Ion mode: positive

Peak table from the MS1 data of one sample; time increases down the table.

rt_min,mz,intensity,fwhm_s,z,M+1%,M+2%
15.00,182.188,1.4e1,6,-,-,-
15.00,103.960,1.2e1,8,-,-,-
15.01,622.626,3.0e1,9,-,-,-
15.01,606.588,3.0e1,4,-,-,-
15.01,620.606,2.4e1,5,-,-,-
15.01,124.968,1.5e1,4,-,-,-
15.01,597.605,1.2e1,3,-,-,-
15.02,146.978,2.2e1,8,-,-,-
15.02,470.484,1.4e1,4,-,-,-
15.02,628.565,1.4e1,7,-,-,-
15.03,510.502,3.6e1,11,-,-,-
15.03,574.538,2.1e1,6,-,-,-
15.03,338.342,2.0e1,3,-,-,-
15.03,672.631,1.7e1,5,-,-,-
15.03,585.520,1.2e1,3,-,-,-
15.03,188.984,1.2e1,5,-,-,-
15.04,245.886,5.1e1,6,-,-,-
15.04,507.274,3.1e1,5,-,-,-
15.04,167.991,1.7e1,4,-,-,-
15.04,142.989,3.7e1,9,-,-,-
15.04,554.565,2.8e1,6,-,-,-
15.04,533.480,1.9e1,5,-,-,-
15.04,102.093,1.3e1,6,-,-,-
15.05,138.978,3.5e1,7,-,-,-
15.05,616.564,2.3e1,5,-,-,-
15.05,644.609,2.0e1,6,-,-,-
15.05,624.654,1.8e1,5,-,-,-
15.05,518.466,1.5e1,3,-,-,-
15.05,178.986,1.1e1,5,-,-,-
15.06,165.990,4.8e1,4,-,-,-
15.06,538.521,3.5e1,7,-,-,-
15.06,512.516,2.7e1,10,-,-,-
15.06,336.312,1.5e1,3,-,-,-
15.07,507.266,4.1e1,4,-,-,-
15.07,636.635,2.4e1,6,1,49,-
15.07,271.091,8.1e0,3,-,-,-
15.08,579.581,1.9e1,4,-,-,-
15.08,131.536,8.1e0,5,-,-,-
15.09,142.991,4.4e1,6,-,-,-
15.09,114.014,3.0e1,7,-,-,-
15.09,622.627,2.8e1,4,-,-,-
15.09,534.495,2.6e1,6,-,-,-
15.09,113.965,2.2e1,5,-,-,-
15.09,338.349,2.1e1,3,-,-,-
15.09,284.913,5.4e1,5,-,-,-
15.09,594.594,4.1e1,5,-,-,-
15.09,494.475,3.2e1,8,-,-,-
15.09,453.780,2.9e1,4,-,-,-
15.09,302.979,2.8e1,6,-,-,-
15.09,676.678,2.2e1,5,-,-,-
15.09,467.273,2.1e1,4,-,-,-
15.09,156.988,2.0e1,6,-,-,-
15.09,187.982,1.4e1,5,-,-,-
15.09,125.974,1.2e1,9,-,-,-
15.09,178.986,1.1e1,5,-,-,-
15.10,594.604,4.1e1,9,-,-,-
15.10,562.536,3.7e1,15,-,-,-
15.10,117.964,2.9e1,15,-,-,-
15.10,182.190,2.1e1,3,-,-,-
15.10,452.420,1.9e1,5,-,-,-
15.10,586.546,1.6e1,5,-,-,-
15.10,111.279,1.3e1,16,-,-,-
15.10,102.127,1.2e1,5,-,-,-
15.10,675.673,1.0e1,4,-,-,-
15.11,146.979,2.4e1,6,-,-,-
15.11,313.906,2.1e1,6,-,-,-
15.11,167.984,1.5e1,4,-,-,-
15.11,508.275,1.4e1,6,-,-,-
15.11,247.883,1.3e1,6,-,-,-
15.11,103.954,1.2e1,11,-,-,-
15.11,927.250,1.2e1,4,-,-,-
15.12,566.572,4.1e1,5,-,-,-
15.12,520.490,3.4e1,7,-,-,-
15.12,100.957,2.7e1,15,-,-,-
15.12,478.442,1.4e1,5,-,-,-
15.13,564.548,4.3e1,8,-,-,-
15.13,244.887,2.7e1,5,-,-,-
15.13,547.501,2.4e1,3,-,-,-
15.14,101.074,4.2e1,5,-,-,-
15.14,271.097,9.1e0,6,-,-,-
15.15,534.509,3.7e1,6,-,-,-
15.15,526.533,2.7e1,5,-,-,-
15.15,124.962,1.7e1,5,-,-,-
15.15,690.695,1.5e1,3,-,-,-
15.15,633.620,1.4e1,4,-,-,-
15.15,137.966,1.3e1,6,-,-,-
15.15,464.423,1.2e1,7,-,-,-
15.15,536.513,4.5e1,2,-,-,-
15.15,522.503,4.4e1,11,-,-,-
15.15,554.552,3.3e1,5,-,-,-
15.15,602.568,2.7e1,5,-,-,-
15.15,623.626,2.3e1,4,-,-,-
15.15,607.586,2.3e1,7,-,-,-
15.15,686.658,1.9e1,3,-,-,-
15.15,541.552,1.4e1,9,-,-,-
15.16,138.979,4.0e1,5,-,-,-
15.16,632.607,3.1e1,7,-,-,-
15.16,644.614,1.9e1,4,-,-,-
15.16,102.508,1.5e1,11,-,-,-
15.16,561.507,1.4e1,3,-,-,-
15.16,111.275,1.4e1,4,-,-,-
15.16,700.677,1.1e1,4,-,-,-
15.17,524.515,4.6e1,17,-,-,-
15.17,588.544,3.4e1,8,-,-,-
15.17,256.913,2.8e1,4,-,-,-
15.17,156.994,2.4e1,5,-,-,-
15.17,505.252,2.4e1,3,-,-,-
15.17,563.526,2.2e1,10,-,-,-
15.17,539.538,2.2e1,4,-,-,-
15.17,518.480,2.1e1,4,-,-,-
15.17,466.432,1.8e1,6,-,-,-
15.17,178.989,1.5e1,6,-,-,-
15.17,666.700,1.3e1,3,-,-,-
15.18,648.641,3.4e1,5,-,-,-
15.18,447.251,2.3e1,7,-,-,-
15.18,542.211,2.0e1,4,-,-,-
15.18,504.461,1.8e1,7,-,-,-
15.18,601.538,1.3e1,6,-,-,-
15.18,611.619,1.3e1,3,-,-,-
15.18,102.133,1.1e1,5,-,-,-
15.18,147.947,8.1e0,5,-,-,-
15.19,482.474,2.9e1,5,-,-,-
15.19,715.193,2.0e1,15,-,-,-
15.19,113.515,1.6e1,7,-,-,-
15.19,102.009,7.1e0,5,-,-,-
15.20,110.019,3.6e1,36,-,-,-
15.20,586.538,2.7e1,6,-,-,-
15.20,480.453,2.3e1,3,-,-,-
15.20,575.537,2.0e1,8,-,-,-
15.20,591.568,1.7e1,11,-,-,-
15.20,101.010,4.7e1,33,-,-,-
15.20,453.786,3.7e1,10,-,-,-
15.20,592.591,3.4e1,4,-,-,-
15.20,114.017,3.3e1,7,-,-,-
15.20,622.625,3.1e1,4,-,-,-
15.20,662.663,2.3e1,12,-,-,-
15.20,551.539,2.2e1,10,-,-,-
15.20,525.526,1.8e1,5,-,-,-
15.20,369.301,1.5e1,5,-,-,-
15.20,101.965,1.3e1,2,-,-,-
15.20,507.476,1.3e1,3,-,-,-
15.20,927.245,1.1e1,4,-,-,-
15.21,241.884,3.3e1,6,-,-,-
15.21,650.650,2.5e1,6,-,-,-
15.21,593.590,2.4e1,3,-,-,-
15.21,567.558,2.2e1,3,-,-,-
15.21,357.262,1.7e1,5,-,-,-
15.21,185.983,1.3e1,4,-,-,-
15.21,645.630,1.3e1,5,-,-,-
15.21,691.694,1.2e1,10,-,-,-
15.21,526.399,7.1e0,4,-,-,-
15.22,165.991,4.6e1,30,-,-,-
15.22,540.546,3.4e1,4,-,-,-
15.22,117.961,3.1e1,22,-,-,-
15.22,498.504,2.4e1,3,-,-,-
15.22,224.994,1.6e1,8,-,-,-
15.22,654.592,1.6e1,4,-,-,-
15.23,508.482,4.1e1,7,-,-,-
15.23,526.524,3.4e1,5,-,-,-
15.23,546.512,3.4e1,4,-,-,-
15.23,138.977,3.0e1,5,-,-,-
15.23,609.623,2.6e1,5,-,-,-
15.23,674.660,2.3e1,4,-,-,-
15.23,535.498,2.1e1,8,-,-,-
15.23,415.292,8.1e0,4,-,-,-
15.24,604.591,4.9e1,6,-,-,-
15.24,510.502,4.7e1,4,1,35,-
15.24,512.528,3.5e1,5,-,-,-
15.24,146.986,2.9e1,4,-,-,-
15.24,636.648,2.8e1,7,-,-,-
15.24,581.571,2.7e1,4,-,-,-
15.24,553.544,2.5e1,15,-,-,-
15.24,678.662,2.1e1,5,-,-,-
15.24,589.553,2.1e1,10,-,-,-
15.24,356.839,7.1e0,3,-,-,-
15.25,101.508,5.0e1,40,-,-,-
15.25,534.499,3.9e1,5,1,57,-
15.25,620.611,3.8e1,11,-,-,-
15.25,568.584,3.2e1,5,-,-,-
15.25,100.959,2.8e1,5,-,-,-
15.25,466.417,2.3e1,7,-,-,-
15.25,137.966,2.0e1,3,-,-,-
15.25,615.568,1.0e1,6,-,-,-
15.26,114.015,2.9e1,12,-,-,-
15.26,256.912,2.8e1,14,-,-,-
15.26,635.614,2.0e1,5,-,-,-
15.26,182.193,1.6e1,5,-,-,-
15.26,302.898,1.5e1,5,-,-,-
15.26,497.482,1.5e1,3,-,-,-
15.26,385.292,1.3e1,3,-,-,-
15.26,172.983,1.0e1,13,-,-,-
15.26,608.616,4.1e1,6,-,-,-
15.26,632.611,3.9e1,8,-,-,-
15.26,512.510,3.4e1,12,-,-,-
15.26,509.490,1.9e1,7,-,-,-
15.26,692.703,1.5e1,4,-,-,-
15.27,244.892,2.6e1,6,-,-,-
15.27,468.296,9.1e0,5,-,-,-
15.28,520.489,4.7e1,20,-,-,-
15.28,554.553,4.5e1,8,-,-,-
15.28,142.993,4.3e1,10,-,-,-
15.28,579.563,2.4e1,10,-,-,-
15.28,607.596,2.4e1,3,-,-,-
15.28,124.962,1.7e1,5,-,-,-
15.28,700.689,1.1e1,4,-,-,-
15.29,223.987,5.3e1,7,-,-,-
15.29,636.638,3.9e1,3,-,-,-
15.29,610.616,2.8e1,4,-,-,-
15.29,642.601,2.2e1,5,-,-,-
15.29,167.986,2.0e1,12,-,-,-
15.29,505.258,1.7e1,7,-,-,-
15.29,125.971,1.2e1,6,-,-,-
15.29,131.530,1.0e1,4,-,-,-
15.30,551.536,3.5e1,5,-,-,-
15.30,674.651,1.9e1,5,-,-,-
15.30,154.969,1.9e1,5,-,-,-
15.30,663.648,1.6e1,4,-,-,-
15.30,530.467,1.5e1,6,-,-,-
15.30,505.464,1.4e1,5,-,-,-
15.30,240.882,9.1e0,4,-,-,-
15.31,518.473,3.3e1,5,-,-,-
15.31,648.641,2.9e1,3,-,-,-
15.31,156.994,2.0e1,6,-,-,-
15.31,105.956,1.3e1,10,-,-,-
15.31,101.966,1.3e1,3,-,-,-
15.31,302.979,1.2e1,11,-,-,-
15.31,592.581,4.7e1,8,-,-,-
15.31,142.989,4.4e1,16,-,-,-
15.31,138.981,4.3e1,6,-,-,-
15.31,453.780,3.7e1,4,-,-,-
15.31,496.481,3.5e1,12,-,-,-
15.31,541.210,3.2e1,4,-,-,-
15.31,575.534,2.9e1,8,-,-,-
15.31,662.657,2.8e1,3,-,-,-
15.31,521.484,2.1e1,5,-,-,-
15.31,583.609,2.0e1,5,-,-,-
15.31,703.668,1.1e1,3,-,-,-
15.31,485.489,1.0e1,4,-,-,-
15.32,604.572,4.6e1,2,-,-,-
15.32,284.915,4.5e1,5,-,-,-
15.32,595.599,2.5e1,7,-,-,-
15.32,511.505,1.9e1,5,-,-,-
15.33,546.504,2.5e1,4,-,-,-
15.33,647.630,2.4e1,4,-,-,-
15.33,113.964,2.1e1,7,-,-,-
15.33,572.532,1.8e1,5,-,-,-
15.33,688.679,1.7e1,7,-,-,-
15.33,443.324,1.1e1,7,-,-,-
15.34,539.524,2.9e1,4,-,-,-
15.34,633.606,2.3e1,3,-,-,-
15.34,530.483,2.0e1,5,-,-,-
15.34,495.463,1.8e1,6,-,-,-
15.35,563.528,2.4e1,4,-,-,-
15.35,537.526,2.3e1,7,-,-,-
15.35,480.448,2.2e1,6,-,-,-
15.35,438.414,1.0e1,4,-,-,-
15.36,576.548,4.3e1,11,-,-,-
15.36,608.616,4.1e1,6,-,-,-
15.36,560.520,4.0e1,7,-,-,-
15.36,616.575,3.2e1,24,-,-,-
15.36,512.520,3.2e1,6,-,-,-
15.36,563.537,3.1e1,10,-,-,-
15.36,532.495,2.8e1,4,-,-,-
15.36,672.629,2.5e1,5,-,-,-
15.36,525.513,2.3e1,6,-,-,-
15.36,470.480,2.2e1,4,-,-,-
15.36,465.264,1.7e1,3,-,-,-
15.36,165.993,3.9e1,9,-,-,-
15.36,646.629,3.7e1,7,-,-,-
15.36,622.628,3.7e1,3,-,-,-
15.36,630.606,2.6e1,7,-,-,-
15.36,541.203,2.6e1,6,-,-,-
15.36,628.567,2.2e1,4,-,-,-
15.36,678.684,2.1e1,6,-,-,-
15.36,339.336,1.1e1,4,-,-,-
15.36,343.819,1.0e1,5,-,-,-
15.37,223.991,5.1e1,4,-,-,-
15.37,586.537,2.8e1,5,-,-,-
15.37,558.511,2.2e1,3,-,-,-
15.37,675.674,1.4e1,4,-,-,-
15.37,663.471,9.1e0,4,-,-,-
15.38,634.628,3.6e1,7,-,-,-
15.38,662.650,3.4e1,8,-,-,-
15.38,582.601,3.2e1,4,-,-,-
15.38,482.465,2.7e1,6,-,-,-
15.38,302.903,1.9e1,4,-,-,-
15.38,102.094,1.2e1,4,-,-,-
15.38,147.944,1.0e1,4,-,-,-
15.39,594.594,5.0e1,14,-,-,-
15.39,624.638,3.4e1,9,-,-,-
15.39,593.582,3.1e1,5,-,-,-
15.39,600.546,2.6e1,14,-,-,-
15.39,313.897,1.5e1,5,-,-,-
15.40,607.590,2.7e1,3,-,-,-
15.40,644.604,2.6e1,4,-,-,-
15.40,467.289,1.6e1,3,-,-,-
15.40,501.381,1.2e1,4,-,-,-
15.41,660.650,3.2e1,5,-,-,-
15.41,506.466,2.9e1,21,-,-,-
15.41,518.461,2.2e1,6,-,-,-
15.41,513.512,1.7e1,6,-,-,-
15.41,183.964,1.2e1,5,-,-,-
15.41,528.399,8.7e0,5,-,-,-
15.42,141.958,5.1e1,5,-,-,-
15.42,145.954,4.6e1,4,-,-,-
15.42,525.523,2.3e1,7,-,-,-
15.42,603.565,1.9e1,3,-,-,-
15.42,136.026,1.5e1,2,-,-,-
15.42,124.965,1.2e1,4,-,-,-
15.42,341.901,8.5e0,8,-,-,-
15.42,245.879,4.9e1,7,-,-,-
15.42,548.519,4.9e1,33,-,-,-
15.42,576.542,4.5e1,7,-,-,-
15.42,656.599,2.0e1,4,-,-,-
15.42,492.453,2.0e1,6,-,-,-
15.42,478.431,1.9e1,6,-,-,-
15.42,665.681,1.7e1,5,-,-,-
15.42,509.483,1.6e1,6,-,-,-
15.42,102.509,1.4e1,4,-,-,-
15.42,639.172,1.0e1,4,-,-,-
15.43,146.981,3.4e1,13,-,-,-
15.43,610.618,3.3e1,3,-,-,-
15.43,100.961,2.1e1,10,-,-,-
15.43,313.913,1.8e1,4,-,-,-
15.43,424.366,1.4e1,9,-,-,-
15.44,625.639,2.6e1,10,-,-,-
15.44,561.517,2.1e1,19,-,-,-
15.44,686.667,2.0e1,3,-,-,-
15.44,336.321,1.2e1,4,-,-,-
15.44,485.484,1.2e1,7,-,-,-
15.44,101.968,1.1e1,8,-,-,-
15.45,660.641,4.2e1,8,-,-,-
15.45,114.018,3.1e1,4,-,-,-
15.45,182.189,2.4e1,5,-,-,-
15.45,611.631,2.3e1,7,-,-,-
15.46,622.627,5.0e1,11,-,-,-
15.46,286.910,2.4e1,6,-,-,-
15.46,468.459,1.9e1,4,-,-,-
15.46,545.466,1.3e1,5,-,-,-
15.47,644.614,3.5e1,4,-,-,-
15.47,481.448,1.0e1,4,-,-,-
15.47,580.572,5.2e1,6,-,-,-
15.47,558.508,2.2e1,5,-,-,-
15.47,587.545,2.1e1,2,-,-,-
15.47,113.516,1.7e1,10,-,-,-
15.47,493.453,1.3e1,7,-,-,-
15.48,676.672,2.5e1,7,-,-,-
15.48,687.671,1.1e1,5,-,-,-
15.48,109.522,9.1e0,4,-,-,-
15.49,496.489,4.3e1,5,-,-,-
15.49,647.620,2.2e1,5,-,-,-
15.49,730.729,1.2e1,6,-,-,-
15.50,580.584,5.2e1,5,-,-,-
15.50,551.531,3.7e1,3,-,-,-
15.50,589.550,2.9e1,9,-,-,-
15.50,624.639,2.8e1,3,-,-,-
15.51,674.666,3.0e1,4,-,-,-
15.51,563.524,2.8e1,4,-,-,-
15.51,539.546,2.5e1,6,-,-,-
15.51,480.445,2.2e1,6,-,-,-
15.52,646.633,4.2e1,8,-,-,-
15.52,658.618,3.6e1,7,-,-,-
15.52,572.512,2.7e1,7,-,-,-
15.52,584.605,2.4e1,5,-,-,-
15.52,690.692,2.2e1,3,-,-,-
15.52,603.573,2.1e1,7,-,-,-
15.52,103.957,2.0e1,5,-,-,-
15.52,401.292,1.9e1,6,-,-,-
15.52,927.254,1.7e1,3,-,-,-
15.52,125.973,9.3e0,8,-,-,-
15.52,131.532,7.1e0,5,-,-,-
15.53,590.556,5.1e1,5,-,-,-
15.53,616.581,4.8e1,15,-,-,-
15.53,115.966,4.7e1,14,-,-,-
15.53,632.611,4.2e1,6,1,63,-
15.53,648.641,4.2e1,9,-,-,-
15.53,560.510,4.4e1,7,-,-,-
15.53,512.516,3.7e1,14,1,51,-
15.53,565.558,3.6e1,5,-,-,-
15.53,302.896,1.4e1,5,-,-,-
15.53,654.569,1.2e1,5,-,-,-
15.53,487.376,1.1e1,4,-,-,-
15.54,649.646,3.4e1,5,-,-,-
15.54,525.510,2.3e1,7,-,-,-
15.54,413.271,1.7e1,5,-,-,-
15.54,505.450,9.1e0,3,-,-,-
15.55,186.979,5.2e1,5,-,-,-
15.55,618.596,4.2e1,24,-,-,-
15.55,591.573,3.1e1,3,-,-,-
15.55,628.584,3.0e1,9,-,-,-
15.55,495.469,1.4e1,4,-,-,-
15.56,588.557,4.7e1,3,-,-,-
15.56,650.658,3.5e1,4,-,-,-
15.56,539.530,3.0e1,4,-,-,-
15.56,702.689,2.6e1,14,-,-,-
15.56,494.473,2.6e1,5,-,-,-
15.56,484.487,2.4e1,4,-,-,-
15.56,704.699,2.0e1,6,-,-,-
15.56,698.653,1.6e1,4,-,-,-
15.57,553.546,3.3e1,9,-,-,-
